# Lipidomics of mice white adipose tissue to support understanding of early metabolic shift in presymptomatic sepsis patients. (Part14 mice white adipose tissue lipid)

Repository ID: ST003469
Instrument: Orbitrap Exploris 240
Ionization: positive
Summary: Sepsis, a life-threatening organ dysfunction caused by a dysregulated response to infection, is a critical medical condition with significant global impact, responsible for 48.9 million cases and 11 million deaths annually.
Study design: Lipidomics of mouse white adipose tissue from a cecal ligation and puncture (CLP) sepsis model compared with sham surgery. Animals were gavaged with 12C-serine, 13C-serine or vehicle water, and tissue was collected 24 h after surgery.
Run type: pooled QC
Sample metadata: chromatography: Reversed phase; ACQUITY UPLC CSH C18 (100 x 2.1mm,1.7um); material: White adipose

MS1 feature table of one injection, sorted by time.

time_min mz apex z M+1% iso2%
7.67 712.204 1.4e6 1 64 39
7.67 652.550 1.3e6 1 37 -
7.67 720.554 1.1e6 - - -
7.68 686.182 2.0e6 1 67 42
7.68 725.165 1.8e6 - - -
7.68 727.163 1.2e6 - - -
7.69 790.575 6.9e6 1 56 20
7.69 758.223 2.1e6 1 65 -
7.69 711.204 1.8e6 - - -
7.69 834.600 1.6e6 - - -
7.69 726.164 1.4e6 - - -
7.69 842.522 1.3e6 1 53 -
7.69 865.286 9.7e5 1 49 -
7.69 674.153 6.9e5 - - -
7.69 728.229 5.8e5 - - -
7.70 790.248 1.8e6 1 76 67
7.70 797.530 7.3e5 1 53 -
7.70 831.659 7.2e5 - - -
7.71 780.551 6.3e6 1 48 -
7.71 832.295 3.0e6 1 72 59
7.72 781.187 7.8e6 1 79 -
7.72 736.585 1.8e6 1 43 11
7.72 579.105 9.6e5 - - -
7.72 838.560 8.3e5 1 42 -
7.72 660.496 7.4e5 - - -
7.73 650.535 1.3e6 1 47 -
7.73 984.236 8.0e5 - - -
7.73 398.762 6.2e5 2 46 -
7.74 667.177 1.7e6 1 68 -
7.77 690.507 1.5e6 1 50 18
7.77 985.236 7.1e5 - - -
7.80 1000.269 1.7e6 - - -
7.80 1002.267 1.5e6 1 58 36
7.81 1076.285 1.3e6 1 65 -
7.81 1075.288 1.1e6 - - -
7.81 893.303 6.9e5 - - -
7.82 906.314 1.6e6 1 83 -
7.82 878.285 1.1e6 1 83 -
7.82 714.251 1.0e6 - - -
7.82 1074.286 9.8e5 - - -
7.83 710.512 1.4e6 1 56 26
7.83 689.217 1.2e6 1 44 -
7.84 742.283 2.4e6 1 73 -
7.84 701.153 1.2e6 - - -
7.84 702.151 1.1e6 - - -
7.84 580.494 9.5e5 1 36 -
7.85 721.163 1.4e6 1 64 60
7.86 701.315 1.5e6 - - -
7.86 702.313 1.2e6 1 45 -
7.86 702.296 1.1e6 - - -
7.87 593.158 3.6e6 1 59 41
7.87 431.384 1.3e6 - - -
7.87 446.121 1.1e6 - - -
7.87 715.249 7.9e5 - - -
7.89 908.293 6.0e6 1 84 66
7.89 881.262 5.2e6 - - -
7.89 894.277 3.4e6 1 88 71
7.89 969.259 2.0e6 1 80 43
7.89 873.159 1.7e6 - - -
7.89 817.192 1.5e6 - - -
7.89 819.192 8.2e5 1 40 -
7.89 717.591 7.7e5 1 48 -
7.89 955.245 6.2e5 - - -
7.90 912.198 3.6e6 1 86 82
7.90 968.259 2.0e6 - - -
7.90 652.551 1.6e6 1 49 16
7.90 940.228 1.6e6 1 76 75
7.90 708.613 1.0e6 1 45 -
7.90 452.363 9.9e5 - - -
7.90 820.586 7.6e5 1 58 -
7.91 857.185 1.8e6 1 77 66
7.91 657.506 9.1e5 1 46 -
7.92 880.261 6.5e6 - - -
7.92 882.261 4.7e6 1 52 26
7.92 690.543 3.2e6 1 41 15
7.92 806.568 2.4e6 1 54 -
7.92 788.543 2.0e6 1 50 -
7.92 874.161 1.7e6 1 87 46
7.92 818.195 1.2e6 - - -
7.92 954.244 8.7e5 - - -
7.92 680.583 6.8e5 1 48 -
7.92 956.244 6.0e5 1 53 -
7.93 834.600 1.7e6 1 53 17
7.93 943.227 6.0e5 1 52 -
7.94 430.380 5.4e6 - - -
7.94 429.373 4.5e6 - - -
7.95 1063.216 9.7e5 - - -
7.96 1118.279 6.0e5 - - -
7.97 746.570 1.7e6 1 41 -
7.97 810.600 1.2e6 1 44 -
7.97 1045.206 8.4e5 - - -
7.98 720.554 3.6e6 1 56 -
7.98 763.201 1.4e6 - - -
7.99 1167.134 2.2e6 - - -
8.00 1164.136 3.2e6 1 94 -
8.00 1223.200 2.4e6 1 91 -
8.02 1221.201 3.5e6 - - -
8.02 910.254 2.6e6 - - -
8.02 1220.200 2.3e6 - - -
8.04 965.297 7.7e6 - - -
8.04 373.098 2.6e6 - - -
8.04 519.139 2.2e6 - - -
8.04 415.037 2.2e6 - - -
8.05 909.247 4.1e6 - - -
8.05 231.321 3.6e6 - - -
8.05 269.978 2.9e6 - - -
8.05 231.314 2.4e6 - - -
8.06 308.026 4.6e6 - - -
8.06 446.121 3.6e6 - - -
8.06 975.282 3.1e6 1 63 64
8.06 361.025 2.8e6 - - -
8.06 231.064 2.6e6 - - -
8.07 203.086 8.4e6 - - -
8.07 285.010 7.9e6 - - -
8.07 225.043 5.8e6 - - -
8.07 932.217 4.4e6 - - -
8.07 231.563 2.2e6 - - -
8.08 950.284 6.6e6 - - -
8.08 938.286 5.1e6 1 83 106
8.08 231.571 3.6e6 - - -
8.08 792.591 3.2e6 - - -
8.08 281.051 2.9e6 - - -
8.08 223.064 2.6e6 - - -
8.08 248.059 2.5e6 - - -
8.08 231.192 1.6e6 - - -
8.09 445.120 6.2e6 - - -
8.09 231.071 4.9e6 - - -
8.09 933.218 4.3e6 - - -
8.09 231.820 2.5e6 - - -
8.09 227.453 2.3e6 - - -
8.09 283.030 2.0e6 - - -
8.09 231.442 1.7e6 - - -
8.10 653.124 7.6e6 1 62 46
8.10 628.195 3.0e6 - - -
8.11 227.022 3.0e6 - - -
8.11 950.198 2.9e6 - - -
8.12 463.131 1.7e6 - - -
8.13 833.225 7.0e6 1 79 60
8.13 767.541 5.0e6 - - -
8.13 341.018 3.1e6 - - -
8.14 744.260 2.2e6 - - -
8.14 761.578 1.9e6 - - -
8.14 227.449 1.2e6 - - -
8.16 702.211 3.6e6 1 69 -
8.16 780.550 2.1e6 - - -
8.16 746.259 1.2e6 - - -
8.18 768.545 1.6e6 - - -
8.18 630.193 1.4e6 - - -
8.18 860.235 7.6e5 - - -
8.19 766.538 8.0e6 - - -
8.19 745.261 1.5e6 - - -
8.20 775.595 1.0e6 - - -
8.20 922.308 1.0e6 1 73 -
8.20 555.177 7.4e5 - - -
8.21 745.153 5.2e6 - - -
8.21 879.242 1.9e6 - - -
8.21 878.243 1.9e6 - - -
8.21 796.584 1.7e6 - - -
8.21 727.143 1.3e6 - - -
8.21 837.214 1.3e6 - - -
8.21 580.494 6.5e5 - - -
8.22 752.607 4.7e6 - - -
8.22 746.154 4.3e6 1 72 -
8.22 866.246 1.9e6 1 69 58
8.22 704.211 1.5e6 - - -
8.22 749.151 8.6e5 - - -
8.23 692.559 5.4e6 1 48 -
8.23 862.286 7.4e5 - - -
8.24 762.201 1.6e6 - - -
8.24 732.552 7.2e5 - - -
8.24 869.245 5.8e5 - - -
8.25 808.585 7.1e6 1 46 -
8.25 810.599 4.1e6 1 44 -
8.25 1220.200 3.7e6 - - -
8.25 898.276 3.1e6 1 40 -
8.25 818.605 1.2e6 1 62 -
8.25 1000.272 7.4e5 - - -
8.26 1164.138 6.9e6 1 104 -
8.26 786.592 4.2e6 1 23 -
8.26 1001.270 8.6e5 1 87 58
8.26 770.568 8.3e5 - - -
8.26 1196.165 6.2e5 - - -
8.27 763.198 8.3e5 - - -
8.28 556.174 6.7e5 - - -
8.30 1221.201 4.4e6 1 107 70
8.31 1225.196 1.1e6 1 45 32
8.31 1170.133 9.7e5 - - -
8.31 1206.183 6.6e5 1 98 -
8.32 741.195 8.4e6 1 73 58
8.32 804.265 6.6e6 1 74 57
8.32 1104.171 5.4e6 1 99 97
8.32 750.534 3.1e6 - - -
8.32 940.285 1.5e6 - - -
8.32 1192.167 1.4e6 1 85 98
8.32 781.188 1.3e6 1 75 52
8.32 1163.232 1.2e6 1 55 35
8.32 1133.202 8.6e5 1 73 -
8.32 722.273 8.1e5 - - -
8.32 670.242 7.5e5 - - -
8.32 723.275 6.4e5 1 55 -
8.32 1042.281 6.3e5 1 90 -
8.32 942.283 5.9e5 - - -
8.33 986.220 2.1e6 1 92 74
8.33 797.162 1.3e6 - - -
8.33 1109.168 1.2e6 1 50 -
8.33 798.163 1.1e6 - - -
8.33 832.294 9.6e5 1 75 65
8.33 1132.200 7.0e5 - - -
8.33 758.222 6.2e5 1 68 -
8.34 1160.232 1.5e6 1 93 98
8.34 669.155 6.9e5 - - -
8.36 596.489 3.9e6 - - -
8.36 617.418 1.8e6 1 38 -
8.36 724.528 1.2e6 1 55 -
8.37 966.280 2.0e6 1 93 -
8.37 770.509 1.1e6 1 46 -
8.37 799.161 7.2e5 1 60 -
8.37 653.555 6.7e5 1 40 -
8.38 956.243 5.9e5 - - -
8.39 601.444 1.7e6 1 43 -
8.39 597.492 1.7e6 - - -
8.39 624.520 1.7e6 1 41 12
8.39 940.230 1.6e6 1 91 67
8.39 728.266 1.2e6 1 61 38
8.39 638.536 1.1e6 1 37 -
8.39 646.275 7.1e5 1 49 -
8.40 968.258 3.1e6 1 77 68
8.40 804.226 1.4e6 1 75 63
8.40 652.551 1.3e6 - - -
8.43 954.244 7.5e5 1 81 -
8.43 943.228 7.0e5 1 53 -
8.46 865.232 8.4e5 1 85 43
8.48 606.509 7.0e6 1 40 12
8.48 611.465 3.4e6 1 40 9
8.48 836.197 2.7e6 1 80 62
8.48 627.439 2.4e6 1 41 13
8.48 798.592 5.9e5 - - -
8.48 661.480 5.8e5 1 51 -
8.49 704.211 1.1e6 1 51 -
8.49 656.525 1.0e6 1 48 -
8.50 634.541 1.1e6 1 40 -
8.50 864.230 1.1e6 - - -
8.51 796.584 2.8e6 1 52 -
8.51 834.600 6.4e5 - - -
8.52 718.575 3.4e6 1 47 14
8.52 766.537 6.0e5 - - -
8.54 792.591 1.5e6 1 53 -
8.54 703.213 1.4e6 - - -
8.54 794.605 9.6e5 - - -
8.55 702.212 1.8e6 - - -
8.55 773.589 1.7e6 1 28 -
8.55 1028.225 9.5e5 1 85 75
8.55 814.559 7.2e5 1 50 -
8.56 764.521 7.0e5 - - -
8.58 1044.204 2.1e6 1 98 97
8.58 774.544 2.0e6 1 48 14
8.58 972.166 6.5e5 1 89 -
8.58 627.604 5.8e5 1 36 -
8.59 536.504 3.6e6 1 35 -
8.59 554.515 2.8e6 1 39 9
8.59 576.496 1.5e6 1 38 8
8.59 1062.217 1.1e6 1 99 95
8.61 596.169 4.2e6 1 57 43
8.61 1118.276 6.4e5 1 95 92
8.61 648.497 5.9e5 1 42 -
8.69 724.528 1.1e6 1 42 16
8.71 996.200 3.3e6 1 94 87
8.72 982.185 6.9e6 1 87 84
8.72 1010.216 6.5e6 1 94 87
8.72 768.590 5.2e6 1 50 13
8.72 742.575 2.1e6 1 44 -
8.72 975.083 1.5e6 1 89 87
8.74 728.266 1.5e6 1 68 47
8.74 880.261 1.4e6 1 85 66
8.74 938.247 1.2e6 1 95 76
8.74 1000.199 9.6e5 - - -
8.74 889.233 8.4e5 - - -
8.75 910.218 5.1e6 1 89 73
8.75 1074.287 3.8e6 1 100 95
8.75 875.182 3.0e6 1 85 85
8.75 890.234 8.1e5 1 77 37
8.75 1239.156 6.7e5 - - -
8.77 854.229 2.3e6 1 55 -
8.77 750.543 1.2e6 1 54 -
8.77 820.207 5.9e5 1 58 55
8.78 716.523 1.2e6 1 50 18
8.80 856.228 6.8e5 1 31 -
8.85 743.174 6.1e5 1 74 59
8.86 760.201 2.8e6 1 77 58
8.86 774.592 9.1e5 1 19 -
8.88 734.570 1.4e6 1 45 16
8.91 772.585 7.0e6 1 44 -
8.91 674.513 4.4e6 1 42 11
8.91 794.606 3.1e6 1 48 12
8.91 1148.306 1.9e6 1 106 108
8.91 766.537 7.1e5 1 53 24
8.95 1240.156 7.3e5 1 76 -
8.95 1238.156 6.1e5 - - -
8.96 1127.099 9.1e5 - - -
8.96 1089.144 6.7e5 1 72 59
8.96 968.258 6.5e5 1 89 96
8.96 1131.186 6.2e5 - - -
8.97 1132.201 6.1e6 1 101 96
8.97 1150.215 1.3e6 1 49 -
8.97 914.196 8.1e5 1 56 34
8.99 660.557 6.1e6 1 44 11
8.99 1146.217 2.6e6 1 101 102
8.99 912.200 1.1e6 - - -
8.99 703.214 1.1e6 - - -
9.00 615.498 1.5e6 1 42 13
9.01 674.572 2.8e6 1 49 10
9.01 1251.972 9.7e5 1 76 48
9.01 1088.143 6.4e5 - - -
9.02 1109.169 6.2e6 1 47 15
9.02 656.525 1.0e6 1 40 29
9.02 1125.100 8.7e5 1 94 -
9.02 1128.098 6.9e5 - - -
9.03 746.509 1.6e6 1 53 -
9.04 810.601 8.2e6 1 55 15
9.04 661.481 6.6e5 1 44 -
9.04 762.476 6.0e5 1 48 -
9.05 798.599 9.6e5 - - -
9.06 1072.234 2.8e6 1 94 79
9.07 954.281 7.0e6 1 87 77
9.07 1050.203 1.1e6 - - -
9.08 801.162 2.5e6 1 75 -
9.08 908.239 1.5e6 - - -
9.08 947.178 1.5e6 1 90 85
9.08 804.161 8.6e5 - - -
9.09 714.250 7.0e6 1 65 53
9.09 731.606 6.7e6 1 48 13
9.09 982.312 4.9e6 1 90 81
9.09 744.590 4.3e6 1 49 -
9.09 909.227 3.0e6 - - -
9.09 968.297 2.9e6 1 88 72
9.09 886.342 2.2e6 1 77 -
9.09 954.155 1.1e6 1 91 90
9.11 1089.250 8.2e5 1 70 -
9.12 803.162 1.5e6 - - -
9.12 1086.250 1.2e6 1 103 93
9.13 910.222 4.2e6 1 79 58
9.13 1076.292 2.0e6 1 62 34
9.13 931.203 1.6e6 1 89 96
9.13 1074.289 1.6e6 - - -
9.13 888.342 1.3e6 1 61 29
9.14 1075.289 1.8e6 - - -
9.14 718.247 7.2e5 1 46 -
9.14 967.276 6.2e5 - - -
9.17 479.446 1.3e6 1 38 -
9.17 754.538 8.6e5 1 33 -
9.17 461.435 6.3e5 1 48 -
9.18 1100.267 3.5e6 1 108 101
9.18 552.535 7.1e5 1 35 -
9.18 524.504 6.4e5 1 38 -
9.20 750.543 4.9e6 1 50 17
9.21 654.211 1.4e6 1 55 37
9.24 756.551 1.5e6 1 46 -
9.28 594.244 8.2e6 1 54 36
9.28 637.481 9.6e5 - - -
9.28 653.454 6.4e5 1 46 -
9.29 792.591 7.2e5 1 52 -
9.30 950.249 1.6e6 1 89 73
9.30 770.606 1.1e6 1 46 -
9.30 840.575 6.0e5 1 62 -
9.33 922.218 1.2e6 1 85 -
9.33 954.301 8.8e5 - - -
9.37 1194.818 1.1e6 1 75 33
9.37 821.205 1.1e6 - - -
9.37 822.204 1.0e6 1 44 24
9.38 1215.747 6.2e5 1 86 37
9.42 1135.197 7.7e5 - - -
9.43 760.238 4.4e6 1 71 56
9.43 1147.216 6.8e5 1 94 -
9.46 890.281 1.1e6 - - -
9.46 687.497 7.4e5 - - -
9.47 730.574 1.4e6 1 39 -
9.47 891.283 1.0e6 - - -
9.47 703.469 6.6e5 - - -
9.47 931.200 6.3e5 - - -
9.47 1165.229 5.8e5 - - -
9.48 852.250 4.5e6 - - -
9.48 238.099 3.3e6 - - -
9.48 758.570 1.2e6 - - -
9.48 726.542 8.3e5 - - -
9.48 894.294 5.8e5 - - -
9.49 984.238 1.6e6 - - -
9.50 783.066 1.6e6 - - -
9.50 227.449 5.9e5 - - -
9.51 700.528 5.2e6 1 41 -
9.51 706.573 1.3e6 - - -
9.51 683.544 1.1e6 - - -
9.51 1148.305 8.3e5 - - -
9.51 834.294 6.4e5 - - -
9.52 1074.287 1.9e6 - - -
9.52 985.239 1.9e6 1 83 -
9.52 772.075 1.8e6 2 59 -
9.52 1110.167 1.4e6 - - -
9.52 757.622 1.3e6 1 65 -
9.52 919.559 8.4e5 - - -
9.52 912.528 7.4e5 - - -
